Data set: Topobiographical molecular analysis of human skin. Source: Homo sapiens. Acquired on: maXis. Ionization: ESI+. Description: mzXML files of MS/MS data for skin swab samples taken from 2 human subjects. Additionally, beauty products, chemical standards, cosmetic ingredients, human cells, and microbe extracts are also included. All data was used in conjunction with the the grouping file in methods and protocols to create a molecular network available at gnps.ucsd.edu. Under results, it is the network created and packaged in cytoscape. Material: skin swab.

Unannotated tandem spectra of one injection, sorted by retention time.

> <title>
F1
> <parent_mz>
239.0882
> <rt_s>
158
ProductMz	rel_int
95.0891	1.9
106.0753	2.0
120.0802	4.3
123.0790	2.8
128.0603	3.4
155.0675	2.3
160.0484	2.1
189.0921	6.4
199.1060	2.4
201.0899	4.3
205.1205	2.5
218.8921	2.5
219.1005	12.1
239.0885	100.0

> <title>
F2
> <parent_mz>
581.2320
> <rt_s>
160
ProductMz	rel_int
167.0681	12.7
181.0474	6.1
233.1149	5.5
239.0874	6.5
249.1070	5.6
265.1051	5.8
265.1393	5.6
267.1551	10.6
337.1053	10.8
365.1346	100.0
366.1364	25.3
367.1426	9.7
417.1540	11.5
579.2090	10.6

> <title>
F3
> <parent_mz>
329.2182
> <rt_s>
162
ProductMz	rel_int
105.0335	17.2
135.0819	8.1
147.0920	7.8
149.0593	100.0
157.0618	8.1
163.0744	9.4
197.0188	8.4
202.1077	8.1
241.1286	8.8
267.1835	8.4
303.2972	8.8
311.2077	8.1
327.0847	14.0
329.2150	75.6

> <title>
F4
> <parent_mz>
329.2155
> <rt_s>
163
ProductMz	rel_int
105.0328	22.8
113.0606	7.9
119.0463	8.4
141.0927	10.1
149.0585	100.0
150.0626	10.9
175.1195	9.5
239.0677	9.0
253.1394	15.2
295.1926	8.2
304.2849	9.5
312.1891	12.0
327.2092	13.6
329.2170	71.5

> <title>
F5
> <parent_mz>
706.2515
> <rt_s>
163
ProductMz	rel_int
109.0652	5.1
163.0761	5.5
181.0482	6.6
311.1588	4.9
314.0623	4.9
365.1346	100.0
366.1335	28.2
389.1208	11.3
390.1173	12.4
439.0151	4.9
491.1568	5.1
617.8383	5.5
643.1418	4.9
706.2614	5.1

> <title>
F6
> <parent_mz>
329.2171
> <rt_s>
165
ProductMz	rel_int
105.0325	22.9
137.0589	20.5
149.0599	100.0
151.0723	28.0
152.0605	13.5
178.0769	14.5
189.0888	12.5
209.1210	11.1
273.1136	13.1
287.1241	24.6
313.1415	17.5
327.1867	13.5
327.2104	16.2
329.2171	46.5

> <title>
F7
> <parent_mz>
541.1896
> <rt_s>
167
ProductMz	rel_int
153.0564	10.6
171.0671	7.9
181.0482	100.0
182.0551	9.8
197.0773	8.5
199.0593	11.7
281.1386	8.1
283.1518	15.6
289.1039	19.8
325.0908	8.3
331.1556	19.8
332.1566	14.8
337.0996	8.5
343.1036	12.3

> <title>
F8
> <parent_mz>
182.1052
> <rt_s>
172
ProductMz	rel_int
107.0699	16.5
163.0278	3.1
163.1325	100.0
164.1359	7.3
182.1051	17.7

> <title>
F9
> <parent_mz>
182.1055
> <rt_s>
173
ProductMz	rel_int
101.0966	2.3
107.0698	13.3
163.1326	100.0
164.1357	13.1
182.1063	21.0

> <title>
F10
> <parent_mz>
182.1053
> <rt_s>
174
ProductMz	rel_int
107.0695	16.4
163.1323	100.0
164.1354	9.0
180.0726	3.4
182.1053	17.8

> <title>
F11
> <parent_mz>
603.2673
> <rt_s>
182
ProductMz	rel_int
153.0207	2.3
171.0329	2.4
191.0407	2.6
209.0478	17.5
227.0578	30.3
228.0609	4.2
245.0678	32.9
246.0701	6.8
263.0794	22.5
365.1319	2.5
415.1628	100.0
416.1653	17.5
417.1660	6.9
433.1775	5.0

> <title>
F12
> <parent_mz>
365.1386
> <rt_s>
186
ProductMz	rel_int
106.0365	2.7
107.0852	2.6
149.1026	2.6
167.0670	3.9
184.0701	2.9
187.1089	3.0
204.0741	2.9
210.0905	2.8
213.0894	3.1
223.1393	3.2
262.1180	3.4
317.0748	2.7
363.1815	5.7
365.1356	100.0

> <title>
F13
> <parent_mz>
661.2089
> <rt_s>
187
ProductMz	rel_int
109.0278	11.3
151.0357	10.5
153.0525	13.9
177.0536	10.2
181.0490	100.0
181.0829	10.5
199.0597	12.3
301.1090	15.2
302.1083	10.0
319.1147	17.6
319.1511	11.5
335.2013	9.4
343.0976	18.4
365.1284	9.7

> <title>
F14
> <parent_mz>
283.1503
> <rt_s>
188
ProductMz	rel_int
95.0484	5.4
105.0328	5.6
107.0494	10.0
123.0798	9.6
149.1293	14.1
176.0671	6.2
223.1223	9.1
241.0360	5.4
251.1330	7.5
253.0858	9.4
269.1318	9.8
271.0640	5.4
281.1316	7.7
283.1514	100.0

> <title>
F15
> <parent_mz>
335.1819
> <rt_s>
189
ProductMz	rel_int
105.0324	34.5
121.1006	10.1
139.0410	9.3
149.0585	25.6
150.0616	54.6
151.0653	14.0
185.1046	10.1
227.1276	9.7
235.0858	10.5
245.1058	9.3
253.0217	9.3
319.1456	9.7
333.1221	10.9
335.1793	100.0

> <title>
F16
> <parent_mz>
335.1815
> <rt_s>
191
ProductMz	rel_int
100.9921	33.7
105.0326	73.0
149.0597	61.8
150.0591	37.1
157.0837	31.5
177.0895	31.5
197.0635	30.3
225.0804	29.2
281.1327	46.1
295.0439	31.5
299.1404	38.2
313.0567	29.2
333.1656	51.7
335.1776	100.0

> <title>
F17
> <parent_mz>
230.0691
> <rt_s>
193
ProductMz	rel_int
105.0330	36.2
106.0352	4.5
149.0590	100.0
150.0621	20.8
211.0959	43.0
211.1315	2.8
212.0991	13.9
213.1011	2.1
230.0697	21.8

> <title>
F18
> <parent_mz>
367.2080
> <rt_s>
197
ProductMz	rel_int
125.0930	5.8
195.0951	6.2
223.1335	3.3
235.1341	3.7
251.1259	21.6
252.1287	4.6
291.1534	5.9
308.1642	3.4
309.1644	21.0
349.1992	6.2
365.1346	100.0
365.1914	11.2
365.2303	5.0
367.2076	54.8

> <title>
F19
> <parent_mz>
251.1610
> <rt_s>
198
ProductMz	rel_int
100.0454	5.0
145.0593	5.8
147.0559	5.2
153.0962	5.2
159.0866	5.0
180.0518	5.4
187.1498	5.2
189.0934	10.4
191.1118	5.8
193.0265	5.0
205.0836	5.2
211.0786	6.2
212.0960	6.2
251.1608	100.0

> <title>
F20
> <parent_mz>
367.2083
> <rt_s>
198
ProductMz	rel_int
223.1305	3.5
243.0951	3.2
249.1438	3.5
251.1264	16.3
269.1787	2.7
291.1542	5.7
293.1348	4.4
308.1467	3.7
309.1660	7.1
310.1684	3.1
349.1967	3.2
365.1358	100.0
365.1909	8.9
367.2091	47.0

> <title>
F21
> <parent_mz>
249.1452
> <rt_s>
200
ProductMz	rel_int
103.0532	7.3
105.0724	7.0
136.0681	6.7
148.0049	7.3
148.0557	7.0
173.0125	7.0
179.1086	7.0
191.1060	6.7
201.1536	8.2
210.0358	6.7
210.0905	6.7
213.1301	7.6
222.9464	6.7
249.1456	100.0

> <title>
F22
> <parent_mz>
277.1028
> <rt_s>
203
ProductMz	rel_int
97.9702	7.1
119.0819	6.8
136.0426	6.8
136.1214	7.1
146.1003	6.8
195.0953	7.7
211.0945	8.8
213.0227	6.8
214.0715	7.4
217.1062	7.7
219.1334	7.7
243.0031	7.7
262.1396	10.3
277.1030	100.0

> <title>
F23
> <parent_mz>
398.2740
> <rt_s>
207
ProductMz	rel_int
103.0742	49.4
129.0915	28.3
131.0708	6.3
133.0856	6.8
147.1017	32.0
165.1132	7.3
173.1173	14.7
177.1107	9.5
191.1272	16.1
211.1322	6.3
237.1505	10.4
365.1932	7.0
381.2476	38.8
398.2752	100.0

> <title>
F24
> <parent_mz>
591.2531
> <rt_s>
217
ProductMz	rel_int
107.0555	7.2
249.1084	15.1
338.1048	8.2
346.2063	6.9
357.8815	7.2
365.1341	100.0
365.1927	18.3
366.1403	24.4
367.1989	9.0
453.2545	6.9
505.9701	7.2
552.3511	8.2
577.3405	6.9
589.2961	7.2

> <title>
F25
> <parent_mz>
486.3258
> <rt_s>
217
ProductMz	rel_int
103.0749	9.0
129.0918	6.1
130.0962	3.2
147.1007	12.4
173.1156	8.1
178.1160	2.8
235.1522	6.0
277.1699	2.9
305.1953	2.6
327.1618	2.5
351.2142	3.2
469.3045	7.5
470.2980	3.0
486.3251	100.0

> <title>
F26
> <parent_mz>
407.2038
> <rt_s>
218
ProductMz	rel_int
99.0793	5.6
189.1268	6.0
229.1592	7.2
235.0852	6.3
239.1077	5.8
245.1358	9.2
251.1245	36.0
252.1267	7.4
365.1352	11.9
373.1998	9.6
385.0909	6.7
405.1911	7.2
405.2375	13.6
407.2027	100.0

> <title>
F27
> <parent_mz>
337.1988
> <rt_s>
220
ProductMz	rel_int
137.0998	7.0
139.1114	6.2
149.0614	7.0
157.0894	6.2
178.0380	6.2
179.1167	6.4
183.0978	5.9
191.0676	6.2
241.1349	7.8
255.1197	7.8
275.1283	5.9
335.1439	11.8
335.1863	9.4
337.1953	100.0

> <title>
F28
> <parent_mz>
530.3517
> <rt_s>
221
ProductMz	rel_int
116.0845	3.6
117.0888	4.0
131.0891	4.3
148.1016	3.6
168.0823	4.3
177.1161	4.3
207.0558	3.7
477.3133	5.5
494.3106	3.7
495.2294	4.4
497.2475	4.0
513.3264	9.6
514.3242	4.3
530.3524	100.0

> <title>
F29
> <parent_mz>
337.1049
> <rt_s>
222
ProductMz	rel_int
123.0765	3.9
153.0885	3.3
153.1303	3.8
177.1452	3.3
195.0621	3.5
223.1004	3.5
251.0933	3.5
258.0828	3.3
272.0897	4.6
278.0943	3.6
320.2016	3.9
335.1807	27.5
335.2180	5.1
337.1039	100.0

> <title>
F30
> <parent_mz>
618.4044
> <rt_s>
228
ProductMz	rel_int
147.1041	9.3
173.1201	9.5
185.0911	5.4
191.1389	5.8
194.0553	5.4
205.1462	5.4
238.1433	6.0
337.1055	9.7
347.2314	5.4
427.9180	6.0
504.3433	6.9
601.3809	7.5
616.2427	9.5
618.4038	100.0

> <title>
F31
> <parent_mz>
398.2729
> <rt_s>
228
ProductMz	rel_int
103.0758	42.5
104.0777	7.7
147.1004	57.0
191.1269	15.5
205.1205	5.7
209.1186	6.0
233.0776	5.8
235.1514	8.7
323.2085	6.2
337.1012	7.0
361.2327	5.5
395.2325	6.7
396.2175	5.5
398.2748	100.0

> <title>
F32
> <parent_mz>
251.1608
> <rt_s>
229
ProductMz	rel_int
136.1121	4.0
150.0533	4.0
150.1215	4.0
155.1021	6.8
171.1139	4.0
173.1196	4.0
179.0021	4.8
184.0000	4.2
205.0152	4.0
206.1668	4.4
233.1506	24.2
233.1869	4.0
249.1467	5.3
251.1617	100.0

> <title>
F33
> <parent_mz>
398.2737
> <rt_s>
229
ProductMz	rel_int
103.0752	22.4
107.0913	10.1
129.0855	18.5
131.0753	8.8
147.1010	64.9
149.1074	8.4
163.1113	9.1
166.1109	8.8
183.1014	8.4
223.0858	9.7
283.1462	13.0
359.3646	8.8
395.2320	14.3
398.2724	100.0

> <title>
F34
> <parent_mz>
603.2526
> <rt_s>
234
ProductMz	rel_int
125.0573	8.0
181.1097	8.0
217.1220	7.5
243.1767	7.5
262.1033	7.8
291.1549	10.0
365.1363	100.0
365.1902	8.0
366.1385	17.7
367.1425	13.0
425.1096	7.8
549.3057	8.6
571.3320	8.0
603.2529	11.1

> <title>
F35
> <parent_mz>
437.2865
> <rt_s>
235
ProductMz	rel_int
159.1217	8.5
161.0617	6.8
182.0850	7.1
205.0779	7.4
263.2105	7.1
296.1453	7.1
298.0781	7.4
299.1499	7.4
310.1217	7.4
365.2645	7.4
405.3013	7.1
435.2323	24.4
435.2746	45.6
437.2857	100.0

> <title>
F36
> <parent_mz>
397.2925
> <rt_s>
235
ProductMz	rel_int
133.1044	44.9
200.1371	53.6
221.1525	53.6
261.2190	40.6
279.0979	50.7
279.2259	100.0
337.0992	46.4
343.2615	44.9
345.2044	49.3
350.2202	42.0
359.2378	75.3
360.2475	58.0
379.2751	46.4
395.1962	62.3

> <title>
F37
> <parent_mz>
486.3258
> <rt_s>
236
ProductMz	rel_int
103.0742	18.9
104.0747	9.3
133.0825	5.1
137.0585	4.6
147.1021	13.5
191.1297	4.2
235.1509	5.9
268.1295	4.1
351.1659	4.7
429.2704	4.2
433.2538	4.9
451.2667	6.0
484.3031	5.4
486.3264	100.0

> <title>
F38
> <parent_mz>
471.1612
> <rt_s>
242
ProductMz	rel_int
105.0685	3.8
113.0967	3.6
117.0892	3.5
125.0960	4.2
163.1065	4.3
174.1101	3.8
245.0781	4.0
255.0532	3.6
261.1109	11.3
288.1453	3.8
334.0631	5.3
359.2560	3.6
455.2662	3.6
471.1624	100.0

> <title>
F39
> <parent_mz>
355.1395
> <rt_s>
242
ProductMz	rel_int
155.0696	6.5
163.0271	5.4
167.1083	5.1
214.0824	4.4
236.0800	100.0
237.0767	10.1
238.0759	4.1
255.0512	6.3
273.0631	15.6
291.0764	4.6
335.2235	3.9
339.1147	3.8
353.1153	4.3
355.1388	7.1

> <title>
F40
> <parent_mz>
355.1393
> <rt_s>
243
ProductMz	rel_int
118.0841	41.5
145.0212	14.4
195.1026	10.4
211.1439	9.6
236.0797	100.0
241.0919	9.6
258.0976	15.9
273.0621	10.7
291.0742	16.3
321.1737	12.6
340.1187	10.7
353.1960	18.5
353.2316	11.1
355.1347	10.4

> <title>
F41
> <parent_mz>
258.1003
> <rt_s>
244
ProductMz	rel_int
105.0334	39.1
106.0380	2.9
117.0905	22.0
163.0748	100.0
164.0785	13.8
197.0121	2.7
239.1273	79.2
240.1311	23.2
241.1328	3.1
258.1018	20.4

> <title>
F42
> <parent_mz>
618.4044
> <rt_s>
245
ProductMz	rel_int
97.0651	13.7
103.0757	13.7
129.0664	10.4
149.1244	10.4
175.0713	8.8
221.0505	8.5
221.1362	8.5
337.1027	11.4
357.8738	8.8
377.1977	10.4
381.1048	11.4
522.6471	9.1
531.2864	9.8
618.4048	100.0

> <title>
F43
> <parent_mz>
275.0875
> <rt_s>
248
ProductMz	rel_int
109.0652	7.1
127.0703	7.1
144.1054	7.7
159.0841	7.4
177.1636	11.4
185.0479	7.7
212.1068	7.4
223.1661	10.2
230.1157	8.3
239.1211	7.4
245.1930	7.4
273.0940	8.0
273.1235	9.3
275.0880	100.0

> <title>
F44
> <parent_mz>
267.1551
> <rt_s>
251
ProductMz	rel_int
105.0337	7.7
107.0852	9.2
135.0797	8.3
147.1187	7.7
173.0988	7.4
215.1405	7.7
217.1163	7.4
225.0829	7.4
231.1347	10.4
247.0864	14.5
249.1483	9.2
250.2151	7.4
265.1420	12.2
267.1560	100.0

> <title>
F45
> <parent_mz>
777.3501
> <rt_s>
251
ProductMz	rel_int
95.0473	6.9
192.1106	4.5
221.1216	5.4
365.1962	7.6
385.1288	8.3
427.1824	5.4
469.2790	5.1
561.2976	5.2
633.9636	4.8
679.6245	4.5
689.3113	6.0
713.0621	4.6
735.4153	4.6
777.3521	100.0

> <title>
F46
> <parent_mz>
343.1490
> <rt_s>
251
ProductMz	rel_int
105.0331	50.4
106.0374	6.1
107.0832	4.1
133.0975	4.2
139.0786	4.5
163.0747	100.0
164.0804	17.6
167.1016	6.4
223.0622	4.8
226.1072	3.9
309.1618	5.8
323.2201	6.1
327.1800	5.9
341.1678	5.0

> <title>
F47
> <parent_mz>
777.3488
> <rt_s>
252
ProductMz	rel_int
119.0852	6.8
121.0665	7.2
133.0986	8.9
149.1017	6.8
153.0934	14.5
175.1241	8.5
355.1068	8.5
359.1502	7.0
369.2155	9.4
412.2634	7.5
513.3174	8.2
594.9714	7.5
775.4123	7.5
777.3546	100.0

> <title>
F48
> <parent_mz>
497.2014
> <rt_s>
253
ProductMz	rel_int
123.0821	8.4
129.0694	10.5
141.0503	8.1
155.0849	7.8
240.0957	7.8
259.0934	100.0
260.0967	19.0
261.1089	62.4
272.1077	7.8
337.1075	7.8
341.1458	8.4
400.2102	8.4
443.3203	11.1
497.1970	29.8

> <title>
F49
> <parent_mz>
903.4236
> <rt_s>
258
ProductMz	rel_int
227.0577	20.7
245.0715	16.9
245.1401	13.6
259.0853	10.2
263.0826	8.6
283.0865	9.4
301.0951	45.2
303.1085	8.4
319.1045	11.7
453.1700	13.4
471.1888	100.0
472.1887	18.6
473.2081	11.1
903.4214	21.5

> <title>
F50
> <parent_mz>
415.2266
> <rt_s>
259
ProductMz	rel_int
153.0923	14.2
160.0902	10.0
167.0784	9.3
171.0983	14.6
189.1101	16.0
227.1263	34.2
261.1126	33.1
343.2161	10.7
361.2289	11.4
379.2456	12.5
380.2532	14.6
381.2613	14.9
397.2143	15.3
415.2307	100.0

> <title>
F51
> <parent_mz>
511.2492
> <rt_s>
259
ProductMz	rel_int
91.0577	10.0
93.0702	8.9
135.0819	9.6
137.0934	8.9
165.0956	9.3
183.1057	8.9
206.0099	8.9
285.1067	10.7
382.2091	11.4
459.2632	12.9
478.2114	10.0
509.2739	15.7
509.3085	11.1
511.2475	100.0

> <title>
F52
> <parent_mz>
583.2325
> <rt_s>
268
ProductMz	rel_int
102.0679	14.4
124.0788	11.2
155.0957	15.9
221.1380	10.5
227.1276	10.5
267.1582	11.2
280.1834	14.1
332.1721	12.3
349.2038	10.5
365.1375	22.7
580.3516	20.9
581.2935	27.1
581.3615	27.4
583.2363	100.0

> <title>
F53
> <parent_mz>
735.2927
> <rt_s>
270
ProductMz	rel_int
123.0790	7.9
289.1120	4.9
300.1339	5.4
421.2159	5.7
421.2527	5.4
452.7675	5.0
493.2039	10.6
567.4370	5.5
600.5412	5.0
602.3550	7.1
652.6400	5.9
691.3075	10.4
733.4087	5.0
735.2912	100.0

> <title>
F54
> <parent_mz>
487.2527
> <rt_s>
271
ProductMz	rel_int
125.0573	13.3
133.0997	10.4
227.1286	73.7
228.1310	23.4
245.1334	49.7
249.1468	12.0
261.1062	21.5
283.1501	13.6
299.1515	20.6
365.2079	19.9
451.2336	14.9
452.2351	11.1
469.2414	100.0
470.2469	48.1

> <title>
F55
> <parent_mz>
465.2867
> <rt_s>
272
ProductMz	rel_int
105.0340	25.4
149.0225	100.0
149.0594	68.5
193.0806	36.3
194.0885	27.9
227.1315	22.4
227.1665	23.0
237.0742	47.9
241.1455	41.8
245.1377	30.3
259.1559	23.0
281.1759	21.8
341.0974	41.8
429.2431	46.7

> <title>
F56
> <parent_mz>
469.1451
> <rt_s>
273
ProductMz	rel_int
131.0981	9.4
185.0965	8.7
245.1556	9.0
261.1072	9.0
262.1020	10.0
275.1578	10.6
365.2340	9.0
393.2091	9.0
397.2579	9.0
406.2142	8.7
451.3155	9.7
466.2498	15.2
467.2500	9.0
469.1448	100.0

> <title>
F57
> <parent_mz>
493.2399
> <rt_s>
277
ProductMz	rel_int
93.0720	5.6
133.1010	4.5
135.0804	4.5
155.0777	4.5
165.0849	4.7
167.0988	4.7
205.1176	5.9
265.1846	5.2
285.1804	5.0
401.2115	5.9
455.2638	6.8
491.2473	5.0
491.3087	4.7
493.2389	100.0

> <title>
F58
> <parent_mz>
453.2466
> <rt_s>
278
ProductMz	rel_int
111.0423	11.3
186.0741	10.2
215.1418	8.9
227.1265	14.7
249.1467	13.6
289.1694	9.9
339.1690	8.9
394.6688	9.2
401.2737	13.3
403.2821	12.6
451.2267	11.6
451.2650	9.2
451.3105	13.0
453.2463	100.0

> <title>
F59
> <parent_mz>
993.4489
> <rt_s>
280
ProductMz	rel_int
94.0722	2.8
186.1339	2.8
480.2818	3.1
489.7874	3.2
491.7914	2.8
618.6045	3.0
689.2913	3.7
712.6370	3.4
759.3268	3.6
809.0901	3.0
905.3887	2.8
972.4843	3.1
978.4550	4.2
993.4501	100.0

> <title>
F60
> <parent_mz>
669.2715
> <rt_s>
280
ProductMz	rel_int
84.0861	10.2
107.0474	14.8
129.0722	9.8
141.0691	15.2
162.0846	9.8
168.0976	10.9
353.0744	16.0
353.1930	18.4
399.2322	10.2
487.3310	10.9
521.2753	11.7
666.3487	10.9
667.3337	11.7
669.2702	100.0

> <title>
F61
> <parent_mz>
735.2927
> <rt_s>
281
ProductMz	rel_int
129.0709	3.4
155.0799	2.1
273.1071	2.9
436.2741	2.7
473.0028	2.4
475.1932	2.4
501.7748	2.3
543.2473	2.4
691.2974	2.3
692.3061	3.8
714.3178	3.7
733.4299	3.7
733.4913	2.3
735.2932	100.0

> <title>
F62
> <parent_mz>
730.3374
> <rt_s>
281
ProductMz	rel_int
95.0465	17.1
133.0654	17.6
143.1071	20.9
155.0693	50.0
173.0816	26.2
217.1069	30.5
219.0770	46.7
281.1081	18.6
415.2657	20.9
433.2132	33.8
436.1745	19.0
713.3102	100.0
714.3091	36.7
730.3363	29.1

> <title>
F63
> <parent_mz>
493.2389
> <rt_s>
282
ProductMz	rel_int
183.1084	2.1
209.1176	2.0
209.1521	2.3
211.1280	3.9
227.1276	2.7
236.1441	2.0
287.1042	2.1
313.1468	2.2
318.2334	2.0
366.2072	2.1
417.2106	2.1
455.2415	3.0
491.2561	5.0
493.2405	100.0

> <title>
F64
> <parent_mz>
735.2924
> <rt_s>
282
ProductMz	rel_int
111.0800	10.8
293.2135	9.8
316.2815	10.1
320.6746	8.8
335.2073	8.8
339.2314	8.8
366.1425	9.4
380.7258	9.1
457.0036	9.4
541.3093	10.8
586.3895	9.4
691.3062	16.5
697.3719	13.1
735.2958	100.0

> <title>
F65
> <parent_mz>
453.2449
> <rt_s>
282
ProductMz	rel_int
149.1330	6.4
155.0898	5.9
209.1118	8.7
215.1444	5.9
227.1293	16.7
251.1372	7.1
284.1675	6.8
333.1765	7.3
340.1658	7.3
437.2649	7.1
451.1869	5.9
451.2230	12.5
451.2566	14.1
453.2450	100.0

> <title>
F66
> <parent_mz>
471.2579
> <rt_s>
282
ProductMz	rel_int
121.0634	14.2
137.1290	16.7
149.0938	14.6
227.1265	100.0
228.1288	16.7
245.1388	36.1
261.1050	21.9
283.1519	25.3
453.2479	72.9
453.3321	19.4
454.2454	29.2
455.2590	11.8
468.2611	12.8
469.2097	20.5

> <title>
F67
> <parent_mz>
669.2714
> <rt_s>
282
ProductMz	rel_int
105.0662	19.5
127.0739	9.6
147.0824	10.3
149.0953	23.0
169.1002	14.2
242.1342	9.6
265.1718	16.7
282.9088	9.6
288.2869	11.3
316.2801	27.3
385.2507	15.2
653.3844	11.7
667.3830	13.5
669.2720	100.0

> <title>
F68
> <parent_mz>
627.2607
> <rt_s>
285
ProductMz	rel_int
95.0891	5.2
121.1049	4.8
133.0975	6.1
283.1338	4.8
312.2152	4.8
337.1030	4.7
365.1365	5.6
377.2337	5.0
379.2222	4.7
465.2861	5.4
494.3077	4.7
625.2449	5.4
625.2839	6.1
627.2609	100.0

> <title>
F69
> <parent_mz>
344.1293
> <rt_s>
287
ProductMz	rel_int
105.0329	14.9
106.0389	3.5
127.0753	2.6
145.0149	5.1
155.0694	17.6
163.0242	4.5
163.0749	35.4
164.0773	4.7
181.0636	4.4
251.0807	11.2
255.0557	3.5
273.0659	12.1
291.0759	3.0
344.1303	100.0

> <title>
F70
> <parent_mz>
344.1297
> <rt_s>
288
ProductMz	rel_int
105.0331	53.9
137.0392	5.1
155.0683	9.2
163.0746	100.0
164.0782	10.5
165.0818	6.0
185.0505	4.9
251.0789	12.6
273.0615	6.2
291.0775	6.8
307.2235	6.2
324.1732	4.9
327.2182	5.4
344.1306	72.1

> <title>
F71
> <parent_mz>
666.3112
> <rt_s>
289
ProductMz	rel_int
111.0449	32.5
127.0732	14.2
155.0711	67.8
156.0760	12.3
173.0802	29.2
200.0948	12.3
217.1097	11.1
227.1468	11.1
407.2166	19.9
439.2401	10.8
467.2250	15.4
649.3088	100.0
650.3101	70.8
651.3069	19.9

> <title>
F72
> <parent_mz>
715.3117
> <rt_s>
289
ProductMz	rel_int
155.0700	6.9
156.1041	3.8
227.1219	5.8
256.0572	3.8
288.2867	4.7
365.1368	3.9
451.2461	5.1
459.7620	3.6
503.0851	3.6
694.3362	5.3
695.3482	4.5
707.3766	3.8
713.3859	6.4
715.3149	100.0

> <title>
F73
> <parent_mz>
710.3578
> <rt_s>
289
ProductMz	rel_int
107.0831	12.5
111.0455	12.9
149.0977	12.9
155.0687	48.0
183.1097	13.2
288.2911	32.3
365.1365	100.0
365.1888	12.5
366.1364	42.0
693.3338	27.9
694.3301	35.7
695.3519	15.1
707.3842	16.6
710.3586	76.8

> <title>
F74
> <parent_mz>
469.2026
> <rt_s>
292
ProductMz	rel_int
119.0840	5.7
141.1093	5.3
233.0859	7.2
234.0774	5.1
261.1073	11.2
295.1915	4.7
313.1341	5.4
409.1785	7.4
410.1829	4.7
451.2310	4.4
451.2996	5.1
453.2501	5.9
467.2974	4.7
469.2039	100.0

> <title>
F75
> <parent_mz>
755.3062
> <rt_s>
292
ProductMz	rel_int
105.0710	13.5
135.1282	9.7
154.0813	12.7
190.1288	8.6
195.1150	10.2
227.1217	7.7
253.1545	8.3
261.1437	10.5
275.1401	8.3
349.1978	9.9
471.2059	7.7
753.3734	14.1
753.4122	8.3
755.3113	100.0

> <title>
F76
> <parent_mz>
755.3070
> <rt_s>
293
ProductMz	rel_int
104.0681	6.8
133.0618	6.5
167.0876	6.8
181.0999	8.4
183.0816	6.8
193.0952	7.9
203.0983	7.9
207.1186	6.8
429.2269	6.8
475.2669	8.9
510.5461	7.2
539.1607	6.8
614.2872	8.2
755.3082	100.0

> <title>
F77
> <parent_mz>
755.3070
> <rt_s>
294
ProductMz	rel_int
121.0678	7.8
129.0694	8.1
195.1142	8.1
209.1318	10.8
240.1880	7.1
253.1564	7.3
337.1026	10.8
371.0780	9.0
392.8977	7.6
455.2050	7.3
515.2305	7.3
695.2647	7.6
751.3538	8.6
755.3057	100.0

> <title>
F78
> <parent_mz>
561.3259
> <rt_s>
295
ProductMz	rel_int
213.1134	29.6
227.1270	98.5
231.1197	23.7
355.2117	31.5
369.2223	55.6
373.2201	96.7
374.2219	46.3
387.2353	72.6
401.2141	72.2
415.2339	41.5
525.2999	83.3
543.3110	100.0
544.3141	23.3
559.3129	35.9

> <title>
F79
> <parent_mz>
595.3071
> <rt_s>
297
ProductMz	rel_int
122.0806	6.0
123.0446	6.0
231.1573	6.2
270.0765	6.7
275.1216	6.2
279.1548	7.2
280.1602	9.3
309.1631	8.6
337.1051	10.4
365.1367	10.2
395.2500	7.4
541.3096	7.9
593.3286	14.6
595.3084	100.0

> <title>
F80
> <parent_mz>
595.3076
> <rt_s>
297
ProductMz	rel_int
97.0703	5.5
151.0730	7.4
163.0808	5.9
210.1222	5.3
251.1236	7.0
261.1437	5.3
283.1525	6.8
337.1026	8.0
561.3179	5.3
563.3791	6.1
577.3623	6.2
592.3434	5.5
593.3225	21.0
595.3067	100.0

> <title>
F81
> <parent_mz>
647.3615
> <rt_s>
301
ProductMz	rel_int
199.1566	13.5
227.1259	19.8
337.1036	100.0
338.1057	24.9
366.1353	13.5
367.2391	15.7
377.2426	16.1
415.2286	14.3
441.2435	13.2
459.2609	27.5
611.3466	18.3
612.3440	13.5
629.3553	15.7
647.3706	16.5

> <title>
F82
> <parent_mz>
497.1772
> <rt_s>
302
ProductMz	rel_int
93.0702	3.8
125.0937	4.8
137.0928	3.8
157.0146	4.1
259.1717	3.9
261.1053	12.7
264.1241	4.4
295.1974	4.1
339.1071	5.1
342.1122	4.2
355.1561	3.8
357.1710	4.1
494.2702	4.5
497.1770	100.0

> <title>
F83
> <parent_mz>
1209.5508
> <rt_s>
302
ProductMz	rel_int
141.0857	9.1
173.0791	9.8
185.1264	8.7
193.1342	11.6
199.1202	9.1
211.1351	8.7
223.1335	9.8
231.1216	9.8
279.0831	8.7
279.1628	13.0
337.1987	9.4
866.3898	13.0
1206.6289	8.7
1209.5536	100.0

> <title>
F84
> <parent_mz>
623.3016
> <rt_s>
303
ProductMz	rel_int
121.1006	4.8
123.0777	5.5
148.1210	3.9
151.1097	4.0
209.0756	6.9
253.1482	3.9
351.2080	4.7
449.2507	4.0
584.2997	3.4
585.3325	4.7
586.3222	4.5
589.3735	4.2
621.3071	9.4
623.3024	100.0

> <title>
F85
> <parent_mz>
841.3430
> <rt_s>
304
ProductMz	rel_int
143.0847	9.1
151.0755	10.2
157.0998	11.9
169.0989	8.9
173.1014	7.6
189.0694	6.5
199.1132	7.1
221.1297	7.6
279.1793	6.9
365.1369	6.7
481.2141	11.3
601.2733	6.5
721.2951	10.2
841.3477	100.0

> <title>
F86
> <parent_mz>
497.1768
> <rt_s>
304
ProductMz	rel_int
159.0765	2.2
189.1241	2.8
211.0916	3.8
261.1094	5.5
262.1135	2.3
325.2123	2.2
369.1751	3.0
377.2676	2.2
409.2853	2.3
443.3203	2.8
459.3145	2.9
463.3082	2.9
477.3170	2.4
497.1762	100.0

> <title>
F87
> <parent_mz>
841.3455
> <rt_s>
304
ProductMz	rel_int
117.0748	6.0
119.0853	6.9
135.0804	5.5
184.1268	8.1
195.1163	5.8
209.1521	5.3
261.1437	7.9
279.1735	14.1
365.1352	6.2
481.2032	5.8
541.2388	10.9
760.3315	6.7
838.3959	6.0
841.3445	100.0

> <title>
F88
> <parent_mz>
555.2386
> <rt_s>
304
ProductMz	rel_int
131.0851	8.7
145.1012	8.7
175.1792	6.3
179.1033	6.1
227.1639	8.4
245.1375	8.7
293.2079	7.1
495.2173	11.0
519.3403	9.3
537.3337	9.3
539.3460	6.9
540.3292	6.3
553.2996	8.9
555.2389	100.0

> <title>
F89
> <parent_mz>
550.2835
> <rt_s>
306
ProductMz	rel_int
105.0691	27.7
117.0700	37.1
131.0830	30.6
132.1176	16.5
173.1310	80.0
191.1444	22.9
233.1531	87.7
234.1562	22.9
337.1081	35.3
385.2039	15.3
413.2159	24.7
473.2366	100.0
474.2434	23.5
548.3613	37.1

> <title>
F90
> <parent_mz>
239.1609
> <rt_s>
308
ProductMz	rel_int
94.9806	8.1
105.0334	42.6
106.0376	8.1
107.0358	8.5
115.9559	8.1
119.0896	8.1
123.0446	14.8
163.0759	100.0
164.0753	17.6
191.1170	10.2
221.2249	9.9
226.1220	9.9
237.1422	13.7
239.1606	72.9

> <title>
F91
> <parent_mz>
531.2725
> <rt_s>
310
ProductMz	rel_int
105.0691	7.8
117.0691	8.1
119.0850	100.0
120.0881	12.1
133.0640	22.6
135.0788	6.5
235.1488	6.4
247.1288	6.0
261.1137	7.0
263.1255	31.2
264.1308	7.4
397.1993	15.2
411.1790	5.8
531.2742	28.6
